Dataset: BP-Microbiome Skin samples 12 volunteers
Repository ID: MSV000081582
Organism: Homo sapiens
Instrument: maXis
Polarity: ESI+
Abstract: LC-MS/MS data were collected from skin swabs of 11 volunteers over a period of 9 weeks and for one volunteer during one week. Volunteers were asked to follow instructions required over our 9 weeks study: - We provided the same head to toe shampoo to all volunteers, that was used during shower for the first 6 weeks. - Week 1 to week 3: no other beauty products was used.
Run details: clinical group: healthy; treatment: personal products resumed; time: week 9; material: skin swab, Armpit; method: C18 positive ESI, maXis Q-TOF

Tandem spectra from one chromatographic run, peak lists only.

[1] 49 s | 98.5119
strong (>30%): 87.002 90.537 96.008
medium (5-30%): 88.445

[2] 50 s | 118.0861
strong (>30%): 118.086
medium (5-30%): 116.964 117.967

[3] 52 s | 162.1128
strong (>30%): 84.957 125.989 127.074 139.980 143.994 145.085
medium (5-30%): 102.964

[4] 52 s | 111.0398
strong (>30%): 90.121 96.019 98.017
medium (5-30%): 100.054

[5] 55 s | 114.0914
strong (>30%): 114.091
medium (5-30%): 114.251

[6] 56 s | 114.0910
strong (>30%): 114.091
medium (5-30%): 113.963 114.545

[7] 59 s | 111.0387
strong (>30%): 98.512 99.529
medium (5-30%): 88.021 89.503 90.523 93.577 99.013 100.237 107.520 109.516
weak (<5%): 99.683

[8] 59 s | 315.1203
strong (>30%): 149.057 198.071 215.038 232.985 244.987 247.918 253.018 256.925 271.221 288.037 297.170 299.154 306.975
medium (5-30%): 185.904 206.105 261.042 289.013 298.281

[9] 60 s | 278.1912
strong (>30%): 90.978 132.983 137.102 149.026 197.892 208.888 233.139 237.966 258.246
medium (5-30%): 156.070 234.742 241.021

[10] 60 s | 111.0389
strong (>30%): 79.017 87.004 96.010
medium (5-30%): 99.973

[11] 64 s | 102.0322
strong (>30%): 81.516 88.021 90.527 93.644 99.530
medium (5-30%): 99.596

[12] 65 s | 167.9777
strong (>30%): 89.060 91.099 95.089 126.962 149.964 167.976
medium (5-30%): 145.063

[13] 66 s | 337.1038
strong (>30%): 125.094 151.101 238.908 281.715 337.108
medium (5-30%): 153.123 212.069 222.895 254.861 266.917 290.904 295.906 303.301 312.689 313.991 318.959
weak (<5%): 151.032

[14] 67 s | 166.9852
strong (>30%): 116.966 126.950 131.071 131.101 144.958 148.985 150.018 151.091
medium (5-30%): 149.094 149.962

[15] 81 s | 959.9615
strong (>30%): 353.082 579.950 848.813 959.971
medium (5-30%): 159.099 342.917 373.944 375.930 518.782 604.812 828.772 869.199 936.602 948.607 955.218 957.997

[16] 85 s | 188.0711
strong (>30%): 84.964 118.064 141.092 146.061 146.090 146.963 151.030 162.011 163.942 165.051 170.985 171.097 173.116

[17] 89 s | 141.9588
strong (>30%): 97.066 106.964
medium (5-30%): 116.957

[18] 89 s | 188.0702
strong (>30%): 85.101 100.987 111.084 118.065 124.936 144.078 145.955 146.058 147.064 152.978 162.003 162.013 162.019 185.059

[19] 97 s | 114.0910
strong (>30%): 114.092
medium (5-30%): 97.063

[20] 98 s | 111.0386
strong (>30%): 87.004 97.027 99.013 108.015 108.958 111.041
medium (5-30%): 96.010

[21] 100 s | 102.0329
strong (>30%): 78.989 79.020 84.960 88.022 96.972 97.014 100.030
medium (5-30%): 78.952 97.121

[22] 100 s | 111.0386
strong (>30%): 88.022 97.025 99.015 108.017
medium (5-30%): 87.001 90.898

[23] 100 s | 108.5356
strong (>30%): 87.003 90.945 96.008 97.027

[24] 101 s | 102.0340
strong (>30%): 80.014 88.021 97.037

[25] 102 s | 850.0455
strong (>30%): 319.947 442.952 471.962 581.977 646.490 696.096 754.799 807.988 809.983 850.054
medium (5-30%): 193.996 248.917 298.920 299.955 360.913 370.978 414.870 496.909 532.734 535.997 551.993 563.971 584.973 649.024 682.807 695.011 791.185 803.022 807.512 808.529 809.001 815.854
weak (<5%): 422.922 476.430 806.484

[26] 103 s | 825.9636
strong (>30%): 247.930 301.918 825.965
medium (5-30%): 257.974 258.955 263.908 329.252 475.454 544.021 546.779 650.915 660.643 695.210 704.376 741.207 778.810 798.173 821.998 823.635
weak (<5%): 283.724 657.025

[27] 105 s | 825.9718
strong (>30%): 165.944 245.890 246.917 335.904 670.999 673.922 825.963
medium (5-30%): 236.964 282.102 283.118 345.170 350.025 357.898 408.136 439.003 451.921 463.981 552.993 564.613 572.924 673.969 682.812 684.356 688.147 690.997 694.964 763.430 767.010 823.030
weak (<5%): 379.070 401.767 443.036 573.710

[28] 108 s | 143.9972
strong (>30%): 79.016 98.958 99.000 116.968 120.043 124.974
medium (5-30%): 99.084

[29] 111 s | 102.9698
strong (>30%): 79.016 88.022 97.028

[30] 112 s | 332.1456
strong (>30%): 146.042 149.059 320.691
medium (5-30%): 149.078 150.069 230.084 249.065 305.031 322.948
weak (<5%): 214.182 237.298 275.026 312.861

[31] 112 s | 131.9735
strong (>30%): 102.033 111.017 113.965 114.109 115.037 131.975
medium (5-30%): 92.123 114.139

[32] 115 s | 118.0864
strong (>30%): 116.971 118.086
medium (5-30%): 117.052 117.962

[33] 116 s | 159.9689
strong (>30%): 90.944 97.967 114.930 118.948 131.972 141.057 141.092 141.960 142.959 145.053 148.975 149.986 159.971
medium (5-30%): 125.985 130.969 143.997

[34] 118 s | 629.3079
strong (>30%): 164.921 201.079 214.069 235.104 244.813 270.904 296.115 304.171 312.148 342.126 353.175 379.930 395.184 398.904 408.164 426.199 530.294 540.170 552.254 612.271 613.039 613.280 629.310
medium (5-30%): 107.040 213.121 316.829 353.141 362.168 399.193 411.187 439.141 511.307 512.260 529.292 543.247 601.308

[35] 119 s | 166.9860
strong (>30%): 126.005 139.111 139.978 148.990 149.096 149.981 150.076 166.983

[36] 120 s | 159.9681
strong (>30%): 113.962 131.972 141.091 143.996 159.968
medium (5-30%): 141.953

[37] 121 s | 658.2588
strong (>30%): 209.069 227.036 228.903 231.884 235.055 240.056 306.125 330.129 339.070 372.162 398.098 399.165 408.164 423.956 430.081 448.993 471.159 535.859 556.237 559.237 611.769 639.704 641.254
medium (5-30%): 259.230 379.411 385.089 400.338 409.502 417.855 482.816 499.140 598.114 598.162 615.916 640.257 641.848

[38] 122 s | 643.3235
strong (>30%): 543.310 643.322
medium (5-30%): 243.090 265.114 286.137 298.982 336.150 343.099 353.197 364.179 383.188 390.197 393.242 406.214 407.187 409.172 425.196 426.185 435.088 440.212 443.209 497.219 508.279 508.327 525.296 526.212 526.322 541.294 543.215 543.358 544.314 547.016 547.193 562.910 625.322 626.315

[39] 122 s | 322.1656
strong (>30%): 272.156 322.166
medium (5-30%): 86.093 102.091 149.055 173.152 179.043 179.115 191.185 193.092 221.106 230.983 239.145 245.109 254.151 263.108 265.247 270.109 272.286 273.173 275.151 277.216 298.123 302.989 313.167
weak (<5%): 183.798 304.982

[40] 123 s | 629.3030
strong (>30%): 511.286 529.291 629.307
medium (5-30%): 252.057 259.109 278.110 294.053 297.139 304.129 325.088 335.205 336.090 346.172 364.043 371.101 371.174 376.208 382.169 398.173 408.168 412.137 435.018 444.200 451.858 453.101 458.040 458.223 463.061 479.311 481.276 482.917 503.569 557.959 567.285 593.245 625.415
